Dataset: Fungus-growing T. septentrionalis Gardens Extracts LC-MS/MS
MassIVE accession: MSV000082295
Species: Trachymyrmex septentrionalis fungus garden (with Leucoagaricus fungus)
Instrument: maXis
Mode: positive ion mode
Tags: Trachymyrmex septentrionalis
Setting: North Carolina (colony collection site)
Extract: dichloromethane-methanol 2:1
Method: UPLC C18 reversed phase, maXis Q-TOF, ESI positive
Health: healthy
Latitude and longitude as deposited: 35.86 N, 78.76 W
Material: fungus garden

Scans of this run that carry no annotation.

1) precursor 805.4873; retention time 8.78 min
Mass,intensity
149.0581,0.17
163.1111,0.18
205.1160,0.13
267.1153,0.13
415.1766,0.95
416.1797,0.34
471.2391,0.87
472.2376,0.28
527.3008,1.00
528.3098,0.41
563.2325,0.33
564.2319,0.16
581.2531,0.09
583.3564,0.12
619.2927,0.22
620.2746,0.15
675.3502,0.18
731.4214,0.13

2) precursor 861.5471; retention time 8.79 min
Mass,intensity
149.0605,0.15
163.1117,0.13
205.1161,0.09
219.1685,0.13
267.1272,0.09
415.1743,1.00
416.1667,0.21
471.2366,0.84
472.2376,0.31
473.2429,0.10
527.3001,0.60
528.3043,0.25
563.2167,0.25
581.2397,0.11
619.2688,0.11
675.3456,0.21
731.4073,0.13
859.5093,0.09

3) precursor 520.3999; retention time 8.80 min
Mass,intensity
135.1181,0.08
149.0963,0.29
163.1122,0.09
190.1313,0.07
191.1045,0.21
192.1045,0.06
209.0929,0.07
209.1193,0.18
232.1344,0.16
233.1363,0.06
250.1444,1.00
251.1491,0.21
278.1300,0.19
284.2934,0.08
296.1484,0.19
296.1823,0.11
408.2791,0.12
520.4023,0.26

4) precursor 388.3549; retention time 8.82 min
Mass,intensity
123.1141,0.14
129.0497,0.13
149.0247,0.12
225.0606,0.09
273.1582,0.08
303.0562,0.07
304.1312,0.09
304.1682,1.00
304.3615,0.11
305.1773,0.40
306.1609,0.12
341.1794,0.08
341.2183,0.09
386.1807,0.04
386.2509,0.72
386.3062,0.10
388.3582,0.57

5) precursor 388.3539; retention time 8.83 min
Mass,intensity
95.0858,0.14
109.1005,0.08
149.0273,0.18
163.0604,0.11
166.9917,0.10
215.1149,0.13
224.1925,0.10
225.0533,0.08
244.1029,0.13
287.1404,0.13
304.1762,1.00
305.1367,0.12
305.1755,0.37
308.2946,0.14
328.2123,0.12
370.0811,0.07
386.2502,0.43
386.3340,0.08

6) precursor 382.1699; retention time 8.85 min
Mass,intensity
165.9761,0.16
166.9867,0.15
167.9835,0.06
199.9662,1.00
200.9694,0.08
201.9634,0.10

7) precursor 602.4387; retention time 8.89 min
Mass,intensity
171.8679,0.02
233.1159,0.02
266.1319,0.04
306.1378,0.02
376.1800,0.04
378.1887,0.08
378.2415,0.02
488.3016,0.12
489.3241,0.05
490.3221,0.38
491.3239,0.11
493.2906,0.04
546.3451,0.02
599.1385,0.02
599.3686,0.02
600.4238,0.11
600.4788,0.03
602.4465,1.00

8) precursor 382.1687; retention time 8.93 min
Mass,intensity
165.9789,0.27
166.9866,0.20
167.9849,0.02
168.9831,0.02
199.9667,1.00
200.9708,0.11
201.9638,0.10
284.2991,0.04
340.3611,0.04

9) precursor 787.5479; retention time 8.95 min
Mass,intensity
147.1075,0.32
184.0745,0.59
195.0158,0.84
206.9292,0.42
346.1700,0.44
362.1328,0.34
371.1993,0.36
435.3102,0.34
584.3124,0.34
615.4142,0.54
675.4080,0.56
676.3420,0.35
694.3186,0.32
705.5625,0.38
727.5429,1.00
728.5220,0.42
785.5340,0.41
785.5740,0.34

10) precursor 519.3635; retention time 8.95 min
Mass,intensity
163.1005,0.18
167.9943,0.69
185.1044,0.21
191.1052,0.17
209.1246,0.19
228.1813,0.20
235.1539,0.21
251.0434,0.33
278.1647,0.21
307.1071,0.52
308.1318,0.17
351.2857,0.17
363.1784,0.27
407.2404,0.73
446.3292,0.19
463.2796,0.17
517.3492,0.21
519.3707,1.00

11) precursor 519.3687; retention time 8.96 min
Mass,intensity
150.0206,0.19
153.0604,0.14
165.0103,0.18
204.0836,0.18
221.0442,0.14
295.0961,0.13
307.1115,0.15
308.2684,0.14
350.2849,0.16
351.3045,0.24
406.2343,0.14
407.2209,0.14
419.2523,0.14
436.2919,0.14
462.1488,0.14
517.3329,0.14
517.3877,0.14
519.3727,1.00

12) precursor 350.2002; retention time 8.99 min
Mass,intensity
137.0353,0.09
163.0365,0.05
167.9954,1.00
168.1312,0.02
168.9996,0.15
266.2265,0.05
270.2791,0.19
289.1250,0.06
293.1276,0.06
293.1903,0.05
303.1565,0.04
350.1964,0.20

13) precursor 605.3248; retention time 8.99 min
Mass,intensity
98.9842,0.14
130.9373,0.11
170.9714,1.00
172.9787,0.17
177.0940,0.34
181.0398,0.45
189.1428,0.09
194.1343,0.12
213.0193,0.23
224.1189,0.11
235.1635,0.12
360.3631,0.09
389.2816,0.09
390.2317,0.11
519.3657,0.09
602.4552,0.28
603.3754,0.13
603.4255,0.17

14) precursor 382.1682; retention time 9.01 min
Mass,intensity
165.9814,0.22
166.9858,0.15
167.9824,0.03
168.9870,0.03
199.9678,1.00
200.9692,0.12
201.9650,0.14
284.3034,0.03
285.3127,0.02
298.3136,0.31
299.3190,0.07
380.3914,0.07

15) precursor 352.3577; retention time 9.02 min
Mass,intensity
95.0849,0.01
107.0855,0.02
130.1613,0.02
135.0555,0.01
142.1346,0.02
166.9787,0.01
167.9948,0.21
168.9786,0.02
168.9969,0.01
169.9986,0.01
170.9939,0.01
214.2209,0.02
270.2776,0.02
271.1576,0.01
298.3012,0.07
301.0962,0.02
350.2043,0.01
352.3588,1.00

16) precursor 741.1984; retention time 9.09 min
Mass,intensity
147.0706,0.38
149.0449,0.54
207.0377,0.32
225.0390,0.29
239.0971,0.53
281.0538,0.87
283.0543,0.40
285.0104,0.27
299.0622,1.00
300.0562,0.48
341.0089,0.44
341.0372,0.55
342.0428,0.30
355.0668,0.36
359.0276,0.56
415.0404,0.52
416.0388,0.28
603.5338,0.37

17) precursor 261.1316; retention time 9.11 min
Mass,intensity
105.0322,0.10
105.0716,0.08
163.0718,0.07
202.1231,0.10
249.1362,0.08
261.1355,1.00

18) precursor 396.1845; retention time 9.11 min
Mass,intensity
111.0461,0.02
121.0894,0.03
146.0876,0.02
162.1333,0.02
165.9766,0.30
166.9843,0.30
167.9845,0.07
197.0152,0.03
199.9657,1.00
200.9654,0.12
201.9578,0.10
221.0620,0.02
231.1824,0.02
234.2027,0.02
252.1648,0.02
299.2181,0.02
342.2701,0.03
394.3666,0.06

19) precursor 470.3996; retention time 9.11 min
Mass,intensity
97.1043,0.14
107.0504,0.11
108.1062,0.15
112.1057,0.14
159.1133,0.17
163.1375,0.16
170.1884,0.11
246.1970,0.11
259.1635,0.19
265.2628,0.13
280.2631,0.11
282.2865,0.16
283.2741,0.13
284.2888,0.11
361.1310,0.11
364.3054,0.11
364.3641,1.00
365.3669,0.16

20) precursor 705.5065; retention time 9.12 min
Mass,intensity
95.0884,0.25
157.0275,0.13
233.0837,0.16
327.0842,0.64
381.2694,0.15
438.2350,0.18
453.2233,0.50
454.2110,0.16
551.5301,0.16
563.5076,1.00
564.5010,0.78
565.4977,0.14
565.5408,0.16
579.3565,0.65
580.3729,0.37
594.3712,0.15
594.4092,0.21
705.5088,0.82

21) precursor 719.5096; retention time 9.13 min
Mass,intensity
206.1451,0.29
267.0824,0.38
285.0933,0.33
327.0800,0.35
367.2954,0.35
453.2204,0.32
563.4932,0.39
577.5249,0.55
578.5125,0.56
579.3586,0.46
579.5110,0.30
580.4946,0.29
593.3741,1.00
594.3845,0.41
625.5383,0.34
661.3381,0.48
706.5317,0.29
717.1620,0.30

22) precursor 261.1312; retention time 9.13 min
Mass,intensity
149.0178,0.09
175.0958,0.09
190.1642,0.09
202.1357,0.09
231.0795,0.12
261.1281,1.00

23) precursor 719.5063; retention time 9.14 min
Mass,intensity
105.0721,0.24
109.1083,0.54
119.0658,0.25
221.0803,0.26
267.0883,0.24
327.0780,0.38
328.0828,0.27
453.2355,1.00
454.2297,0.27
457.1259,0.27
467.2468,0.35
579.2978,0.28
579.3657,0.33
593.3461,0.43
593.3906,0.56
603.4846,0.32
661.3356,0.42
717.5187,0.24

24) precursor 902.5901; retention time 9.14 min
Mass,intensity
237.1317,0.38
294.2995,0.34
325.1103,0.34
331.1684,0.32
370.1783,0.42
388.1430,0.43
388.1792,0.64
406.2173,0.63
407.2001,0.39
462.2511,0.35
501.1084,0.35
534.3539,0.32
647.3767,0.34
815.0352,0.44
842.5255,0.53
842.5801,1.00
843.5983,0.38
900.5867,0.85

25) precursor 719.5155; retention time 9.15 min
Mass,intensity
161.1304,0.16
230.1264,0.16
265.0733,0.13
267.0855,0.34
285.0971,0.14
327.0688,0.44
453.2068,0.31
467.2311,0.26
535.2029,0.18
557.2745,0.32
577.5129,0.13
579.3592,0.38
583.2772,0.23
593.3122,0.14
593.3680,0.37
594.3878,0.21
661.3420,0.25
719.5115,1.00

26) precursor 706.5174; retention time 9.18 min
Mass,intensity
115.0929,0.17
233.2341,0.19
306.1454,0.23
327.0860,0.23
328.0927,0.15
334.1376,0.30
352.1284,0.13
370.1526,0.15
453.2114,0.26
454.2227,0.20
464.2755,0.17
482.2860,0.29
563.5092,0.51
564.5065,0.33
579.3621,0.54
580.3467,0.14
594.4000,0.50
706.5222,1.00

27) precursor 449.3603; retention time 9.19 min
Mass,intensity
97.0960,0.11
119.0762,0.06
147.0629,0.06
149.1331,0.07
165.1318,0.07
167.9987,0.06
205.1037,0.08
224.1399,0.15
225.1380,0.12
256.2628,0.06
295.0256,0.06
337.2323,0.11
339.2787,0.07
375.3972,0.06
389.3668,0.06
434.4498,0.06
446.2882,0.06
449.3663,1.00

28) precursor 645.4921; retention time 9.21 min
Mass,intensity
167.9987,0.06
177.0889,1.00
178.0916,0.11
190.1199,0.06
193.1240,0.26
226.1173,0.05
265.1812,0.27
286.1496,0.08
304.1429,0.05
304.1629,0.06
309.2028,0.10
337.2155,0.09
337.2453,0.33
378.2282,0.24
406.2319,0.05
469.3515,0.10
470.3654,0.05
490.3408,0.08

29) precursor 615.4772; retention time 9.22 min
Mass,intensity
123.0811,0.06
169.0511,0.09
169.0943,0.07
177.0589,0.08
177.0919,1.00
178.0949,0.11
193.1234,0.40
195.0697,0.20
196.0740,0.05
197.0736,0.11
223.0638,0.20
241.0698,0.20
309.2063,0.16
337.2393,0.35
338.2434,0.09
353.2675,0.10
469.3475,0.14
497.3995,0.07

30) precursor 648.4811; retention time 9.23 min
Mass,intensity
177.0922,1.00
190.1176,0.40
193.1210,0.29
194.1133,0.16
244.1340,0.16
265.1754,0.20
286.1482,0.41
304.1596,0.33
332.2145,0.15
337.2463,0.17
338.2231,0.15
350.1631,0.18
378.2245,0.71
406.2294,0.54
490.3645,0.17
509.4592,0.19
536.3613,0.17
648.4850,0.54
